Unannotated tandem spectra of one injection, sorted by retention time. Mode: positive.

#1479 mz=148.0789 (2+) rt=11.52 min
high, 25-100%: 84.0451 / 102.0554 / 121.5204
mid, 5-25%: 77.7480 / 77.7698 / 77.7819 / 121.4766 / 121.4964 / 121.5437 / 130.0500

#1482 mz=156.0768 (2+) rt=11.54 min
high, 25-100%: 110.0717
mid, 5-25%: 77.7455 / 77.7695 / 77.7825 / 83.0612 / 93.0450 / 121.4768 / 121.4960 / 121.5215 / 156.0772

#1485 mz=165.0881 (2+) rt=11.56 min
high, 25-100%: 118.0796
mid, 5-25%: 77.7379 / 77.7725 / 77.7839 / 89.0684 / 121.4569 / 121.4733 / 121.5020 / 121.5245 / 165.0880

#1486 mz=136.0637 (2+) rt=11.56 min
high, 25-100%: 77.7507 / 77.7698 / 77.7806 / 89.0555 / 121.4740 / 121.5010 / 121.5222 / 136.0624
mid, 5-25%: 77.7372 / 121.5431

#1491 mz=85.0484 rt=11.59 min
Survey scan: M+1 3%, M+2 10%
high, 25-100%: 57.0537 / 85.0485
mid, 5-25%: 53.9869 / 56.0503

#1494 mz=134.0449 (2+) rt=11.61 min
high, 25-100%: 74.0245 / 77.7505 / 77.7697 / 77.7749 / 77.7830 / 88.0399 / 121.4782 / 121.5003 / 121.5102 / 121.5272

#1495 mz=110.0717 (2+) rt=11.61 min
high, 25-100%: 77.7500 / 83.0611 / 93.0456 / 110.0718 / 121.4755 / 121.4977 / 121.5089 / 121.5256
mid, 5-25%: 56.0504 / 77.7753

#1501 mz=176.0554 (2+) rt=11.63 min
high, 25-100%: 74.0243 / 77.7473 / 77.7705 / 88.0400 / 116.0343 / 121.4785 / 121.4984 / 121.5233 / 134.0450
mid, 5-25%: 77.7832

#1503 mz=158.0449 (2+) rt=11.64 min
high, 25-100%: 88.0400 / 121.5217
mid, 5-25%: 60.0452 / 77.7518 / 77.7749 / 77.7818 / 99.0083 / 121.4573 / 121.4767 / 121.5469

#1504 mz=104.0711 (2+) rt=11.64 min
high, 25-100%: 69.0344 / 77.7498 / 77.7711 / 77.7832 / 86.0606 / 87.0448 / 121.4798 / 121.4987 / 121.5234
mid, 5-25%: 60.0817

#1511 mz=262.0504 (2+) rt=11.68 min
high, 25-100%: 86.0972 / 176.9619 / 202.9771 / 262.0507
mid, 5-25%: 71.0738 / 77.7719 / 121.4821 / 121.5192 / 184.9670 / 244.0406

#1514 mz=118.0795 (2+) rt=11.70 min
high, 25-100%: 77.7483 / 77.7731 / 89.0686 / 100.0561 / 118.0796 / 121.4747 / 121.5014 / 121.5214
mid, 5-25%: 60.0575 / 121.5436

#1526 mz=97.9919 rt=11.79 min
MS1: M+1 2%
high, 25-100%: 56.9656
mid, 5-25%: 77.7285 / 77.7376 / 77.7519 / 77.7673 / 77.7718 / 77.7833
low, 0-5%: 77.7788

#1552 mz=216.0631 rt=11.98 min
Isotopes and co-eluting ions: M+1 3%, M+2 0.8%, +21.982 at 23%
high, 25-100%: 53.9936 / 54.0075 / 62.0608 / 84.0809 / 138.1138 / 213.1537

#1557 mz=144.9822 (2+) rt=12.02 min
high, 25-100%: 62.9298 / 77.7369 / 77.7467 / 77.7698 / 77.7828 / 121.4584 / 121.4786 / 121.4976 / 121.5228 / 121.9662

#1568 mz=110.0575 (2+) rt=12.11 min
high, 25-100%: 56.0503 / 63.0490 / 83.0611 / 93.0453
mid, 5-25%: 77.7481 / 77.7829 / 81.0455 / 121.4749 / 121.4976 / 121.5265

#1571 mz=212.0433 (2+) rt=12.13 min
high, 25-100%: 58.0660 / 72.0816 / 77.7511 / 88.0765 / 90.0556 / 90.0920 / 114.0666 / 121.4824 / 123.0113 / 168.0686

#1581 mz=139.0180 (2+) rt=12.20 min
high, 25-100%: 77.7358 / 77.7504 / 77.7720 / 77.7844 / 121.4584 / 121.4783 / 121.4960 / 121.5194 / 121.5300 / 121.5433

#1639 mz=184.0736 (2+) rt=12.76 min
high, 25-100%: 86.0972 / 184.0734
mid, 5-25%: 77.7375 / 77.7510 / 77.7697 / 77.7804 / 98.9846 / 121.4809 / 121.5173 / 125.0001

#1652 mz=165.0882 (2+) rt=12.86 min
high, 25-100%: 118.0795 / 165.0882
mid, 5-25%: 77.7510 / 77.7742 / 89.0685 / 100.0563 / 121.4604 / 121.4806 / 121.4999 / 121.5247

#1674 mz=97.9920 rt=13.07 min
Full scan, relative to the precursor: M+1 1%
high, 25-100%: 56.9656
mid, 5-25%: 77.7556 / 77.7750 / 77.7886
low, 0-5%: 77.7498 / 77.7667

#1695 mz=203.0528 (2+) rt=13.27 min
high, 25-100%: 84.0815 / 112.1125 / 129.1389
mid, 5-25%: 58.0659 / 203.0528

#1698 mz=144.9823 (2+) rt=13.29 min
high, 25-100%: 62.9299 / 77.7398 / 77.7525 / 77.7755 / 77.7853 / 121.4820 / 121.5062 / 121.5266 / 121.5454 / 121.9663

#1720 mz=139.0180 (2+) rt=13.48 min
high, 25-100%: 77.7399 / 77.7510 / 77.7712 / 77.7766 / 77.7853 / 121.4663 / 121.4776 / 121.4886 / 121.5109 / 121.5281

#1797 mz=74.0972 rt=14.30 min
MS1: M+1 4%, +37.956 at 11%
high, 25-100%: 74.0972
low, 0-5%: 51.5394 / 53.9980 / 56.5755 / 57.0456 / 57.1096

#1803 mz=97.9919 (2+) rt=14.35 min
high, 25-100%: 56.9657
mid, 5-25%: 77.7437 / 77.7551 / 77.7803 / 77.7885
low, 0-5%: 77.7748

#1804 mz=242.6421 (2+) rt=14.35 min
high, 25-100%: 58.0661 / 77.7575 / 77.7791 / 77.7880 / 84.0815 / 88.0401 / 121.4918 / 121.5328 / 185.1288 / 242.6422

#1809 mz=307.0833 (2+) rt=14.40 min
high, 25-100%: 77.7530 / 77.7759 / 84.0452 / 121.4911 / 121.5232 / 121.5360 / 130.0501 / 211.2290 / 231.0444 / 486.0209

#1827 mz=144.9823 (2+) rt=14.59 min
high, 25-100%: 62.9299 / 77.7436 / 77.7553 / 77.7759 / 77.7903 / 121.4837 / 121.5070 / 121.5179 / 121.5352 / 121.9664

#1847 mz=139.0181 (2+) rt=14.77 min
high, 25-100%: 77.7425 / 77.7562 / 77.7755 / 77.7862 / 121.4665 / 121.4822 / 121.4933 / 121.5096 / 121.5311 / 121.5523

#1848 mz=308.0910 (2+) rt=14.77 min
high, 25-100%: 58.9958 / 76.0224 / 77.7538 / 84.0450 / 121.4881 / 121.5320 / 162.0221 / 179.0484 / 233.0589 / 308.0911

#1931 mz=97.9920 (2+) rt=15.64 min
high, 25-100%: 56.9657
mid, 5-25%: 77.7428 / 77.7530 / 77.7759 / 77.7882

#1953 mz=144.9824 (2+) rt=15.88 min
high, 25-100%: 62.9298 / 77.7507 / 77.7742 / 121.4646 / 121.4787 / 121.4893 / 121.5041 / 121.5239 / 121.5543 / 121.9666

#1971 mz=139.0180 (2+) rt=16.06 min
high, 25-100%: 77.7304 / 77.7408 / 77.7513 / 77.7758 / 77.7891 / 121.4586 / 121.4896 / 121.5103 / 121.5253 / 121.5515

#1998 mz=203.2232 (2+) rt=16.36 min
high, 25-100%: 84.0815 / 112.1125 / 129.1389
mid, 5-25%: 58.0659 / 77.7524 / 77.7771 / 121.4849 / 121.5126 / 121.5347 / 203.2230

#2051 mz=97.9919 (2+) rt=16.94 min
high, 25-100%: 56.9657
mid, 5-25%: 77.7433 / 77.7523 / 77.7790 / 77.7827

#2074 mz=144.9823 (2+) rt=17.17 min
high, 25-100%: 62.9298 / 77.7424 / 77.7524 / 77.7761 / 77.7892 / 121.4664 / 121.4856 / 121.5074 / 121.5330 / 121.9666

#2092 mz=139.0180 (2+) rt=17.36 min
high, 25-100%: 77.7419 / 77.7517 / 77.7747 / 77.7874 / 121.4641 / 121.4833 / 121.5030 / 121.5287 / 121.5526
mid, 5-25%: 93.4741

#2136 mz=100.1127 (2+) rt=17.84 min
high, 25-100%: 55.0551 / 77.7430 / 77.7505 / 77.7750 / 77.7857 / 83.0863
mid, 5-25%: 77.7294 / 77.7643 / 77.7800 / 93.4750

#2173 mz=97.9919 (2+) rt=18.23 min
high, 25-100%: 56.9657
mid, 5-25%: 77.7433 / 77.7540 / 77.7786

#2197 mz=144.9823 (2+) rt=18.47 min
high, 25-100%: 62.9297 / 77.7523 / 77.7738 / 77.7892 / 121.4667 / 121.4900 / 121.5219 / 121.5330 / 121.5511 / 121.9665

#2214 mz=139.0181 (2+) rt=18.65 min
high, 25-100%: 77.7401 / 77.7521 / 77.7743 / 77.7837 / 77.7892 / 121.4613 / 121.4855 / 121.5099 / 121.5294 / 121.5470

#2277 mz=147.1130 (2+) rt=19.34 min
high, 25-100%: 77.7501 / 77.7726 / 77.7877 / 84.0815 / 121.4623 / 121.4759 / 121.4866 / 121.5197 / 121.5302 / 121.5491

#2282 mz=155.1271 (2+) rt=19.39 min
high, 25-100%: 90.0953 / 137.1035
mid, 5-25%: 77.7547 / 77.7775 / 121.4599 / 121.4791 / 121.4905 / 121.5097 / 121.5237 / 121.5347

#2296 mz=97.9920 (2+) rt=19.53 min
high, 25-100%: 56.9657
mid, 5-25%: 77.7430 / 77.7537 / 77.7727 / 77.7780 / 77.7860

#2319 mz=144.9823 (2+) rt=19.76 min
high, 25-100%: 62.9300 / 77.7415 / 77.7516 / 77.7759 / 121.4632 / 121.4827 / 121.5045 / 121.5193 / 121.5301 / 121.9665

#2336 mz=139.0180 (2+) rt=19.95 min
high, 25-100%: 77.7386 / 77.7513 / 77.7744 / 77.7799 / 121.4639 / 121.4885 / 121.5025 / 121.5128 / 121.5334 / 121.5521

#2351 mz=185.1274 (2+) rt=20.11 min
high, 25-100%: 64.0510 / 75.0765 / 77.7542 / 121.4863 / 121.5290 / 122.0849 / 185.1275
mid, 5-25%: 77.7754 / 121.5049 / 138.1051

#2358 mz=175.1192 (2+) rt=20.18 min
high, 25-100%: 60.0566 / 70.0660 / 77.7510 / 77.7782 / 77.7868 / 116.0708 / 121.4794 / 121.5028 / 121.5321 / 175.1193

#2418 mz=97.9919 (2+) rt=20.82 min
high, 25-100%: 56.9657
mid, 5-25%: 77.7419 / 77.7560 / 77.7765 / 77.7870
low, 0-5%: 77.7645

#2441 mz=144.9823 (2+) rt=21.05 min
high, 25-100%: 62.9299 / 77.7428 / 77.7550 / 77.7768 / 77.7861 / 121.5048 / 121.5170 / 121.5349 / 121.5528 / 121.9661

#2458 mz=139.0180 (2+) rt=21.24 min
high, 25-100%: 77.7388 / 77.7438 / 77.7531 / 77.7759 / 77.7879 / 121.4652 / 121.4850 / 121.5030 / 121.5270 / 121.5510

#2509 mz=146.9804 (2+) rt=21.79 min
high, 25-100%: 77.7391 / 77.7525 / 77.7726 / 77.7782 / 77.7891 / 121.4626 / 121.4901 / 121.5062 / 121.5297 / 121.5503

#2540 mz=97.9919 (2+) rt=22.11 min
high, 25-100%: 56.9657
mid, 5-25%: 77.7412 / 77.7514 / 77.7755 / 77.7828

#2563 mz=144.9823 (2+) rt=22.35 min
high, 25-100%: 62.9298 / 77.7414 / 77.7517 / 77.7754 / 121.4588 / 121.4900 / 121.5107 / 121.5251 / 121.5509 / 121.9666

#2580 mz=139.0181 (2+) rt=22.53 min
high, 25-100%: 77.7422 / 77.7518 / 77.7724 / 77.7797 / 121.4632 / 121.4824 / 121.5101 / 121.5145 / 121.5222 / 121.5326

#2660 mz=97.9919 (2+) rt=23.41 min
high, 25-100%: 56.9657
mid, 5-25%: 77.7383 / 77.7495 / 77.7704 / 77.7758 / 77.7845

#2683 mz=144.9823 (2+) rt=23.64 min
high, 25-100%: 62.9298 / 77.7398 / 77.7513 / 77.7737 / 77.7830 / 121.4820 / 121.5040 / 121.5229 / 121.5411 / 121.9664

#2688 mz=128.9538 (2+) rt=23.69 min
high, 25-100%: 77.7362 / 77.7475 / 77.7736 / 77.7822 / 121.4543 / 121.4763 / 121.4987 / 121.5098 / 121.5273 / 128.9536

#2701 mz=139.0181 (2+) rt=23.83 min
high, 25-100%: 77.7387 / 77.7514 / 77.7747 / 77.7846 / 121.4772 / 121.4882 / 121.5028 / 121.5225 / 121.5428 / 121.5522

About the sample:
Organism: Homo sapiens
Acquired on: Thermo Q Exactive HF hybrid Orbitrap
Sample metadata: material: cultured PDAC cells; treatment: vehicle (PBS); chromatography: HILIC; WatersTM CSH-C18 (2.1 x100 mm, 1.7 μm)
Project: Targeting Pancreatic Cancer Metabolic Dependencies through Glutamine Antagonism (Lipidomics-human)
Accession: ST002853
